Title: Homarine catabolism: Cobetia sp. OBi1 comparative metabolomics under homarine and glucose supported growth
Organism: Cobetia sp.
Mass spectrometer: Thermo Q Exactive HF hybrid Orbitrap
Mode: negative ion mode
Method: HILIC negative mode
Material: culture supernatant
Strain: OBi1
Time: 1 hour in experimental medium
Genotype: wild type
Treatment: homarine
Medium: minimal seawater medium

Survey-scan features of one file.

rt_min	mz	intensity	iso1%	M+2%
16.60	132.056	1.1e6	8	-
16.66	83.024	2.3e6	4	-
16.66	109.040	2.3e6	-	-
16.66	65.013	1.3e6	-	-
16.66	145.051	1.1e6	8	-
16.66	68.013	1.1e6	-	-
16.66	92.024	9.2e5	-	-
16.66	136.051	7.7e5	-	-
16.66	122.035	7.0e5	-	-
16.66	66.009	6.6e5	-	-
16.66	131.036	6.1e5	-	-
16.66	163.062	6.0e5	-	-
16.66	110.035	5.9e5	-	-
16.66	134.035	5.5e5	-	-
16.66	81.045	5.4e5	-	-
16.66	107.024	5.3e5	-	-
16.66	95.024	4.8e5	-	-
16.66	108.019	4.4e5	-	-
16.66	130.040	4.2e5	-	-
17.03	80.964	7.7e5	-	-
17.33	68.013	6.1e5	-	-
17.34	80.964	1.1e6	-	-
17.36	136.051	6.0e5	-	-
17.37	83.024	1.5e6	-	-
17.42	107.035	2.5e6	4	-
17.42	145.051	1.0e6	-	-
17.42	131.036	6.8e5	-	-
17.42	122.035	6.4e5	-	-
17.42	118.040	5.3e5	-	-
17.42	134.035	5.3e5	-	-
17.42	105.045	5.2e5	-	-
17.42	121.051	5.2e5	-	-
17.42	157.051	5.1e5	-	-
17.42	130.040	5.1e5	-	-
17.54	61.987	3.5e6	-	-
17.59	80.964	9.9e5	-	-
17.68	311.170	1.9e6	-	-
17.68	255.233	1.9e6	15	-
17.68	283.265	1.5e6	16	-
17.68	325.185	1.4e6	-	-
17.78	107.036	7.5e5	-	-
17.81	122.035	4.1e5	-	-
17.82	132.984	5.4e5	-	-
17.84	204.989	1.7e6	-	-
17.88	61.987	3.1e6	-	-
17.90	109.040	1.9e6	-	-
17.90	92.024	7.3e5	-	-
17.90	122.035	5.4e5	-	-
17.90	66.009	5.0e5	-	-
17.90	311.170	4.2e5	-	-
17.91	107.035	1.9e6	-	-
17.99	107.036	9.9e5	-	-
18.01	137.940	8.8e5	6	-
18.05	61.987	2.9e6	-	-
18.07	135.944	2.1e6	5	-
18.10	109.040	1.2e6	-	-
18.24	91.029	1.2e6	-	-
18.24	122.035	4.8e5	-	-
18.40	132.056	1.3e6	-	-
18.40	118.040	4.6e5	-	-
18.43	255.233	1.7e6	15	-
18.43	311.169	1.3e6	-	-
18.43	283.265	1.3e6	21	-
18.43	325.185	1.2e6	-	-
18.48	109.040	2.2e6	-	-
18.48	136.051	8.4e5	-	-
18.48	122.035	6.4e5	-	-
18.48	131.036	6.2e5	-	-
18.48	134.035	5.6e5	-	-
18.48	107.024	5.0e5	-	-
18.48	66.009	5.0e5	-	-
18.48	82.040	4.8e5	-	-
18.48	95.024	4.7e5	-	-
18.48	157.051	4.2e5	-	-
18.51	80.964	1.1e6	-	-
18.54	158.008	6.9e5	-	-
18.56	137.940	8.7e5	-	-
18.65	80.964	1.0e6	-	-
18.67	156.012	1.4e7	-	-
18.67	61.987	2.8e6	-	-
18.82	109.040	1.7e6	-	-
18.88	61.987	2.7e6	-	-
19.12	122.035	4.7e5	-	-
19.30	61.987	2.5e6	-	-
19.38	61.987	2.5e6	-	-
19.46	134.035	5.6e5	-	-
19.52	66.009	5.4e5	-	-
19.56	132.984	6.0e5	-	-
19.61	91.029	1.1e6	-	-
19.61	122.035	5.8e5	-	-
19.75	61.987	2.5e6	-	-
19.80	91.029	1.1e6	-	-
19.86	61.987	2.5e6	-	-
19.89	134.035	5.8e5	-	-
19.97	66.009	5.4e5	-	-
20.01	80.964	8.7e5	-	-
20.06	91.029	1.1e6	-	-
20.06	148.051	9.2e5	-	-
20.06	131.036	7.9e5	-	-
20.06	136.051	7.8e5	-	-
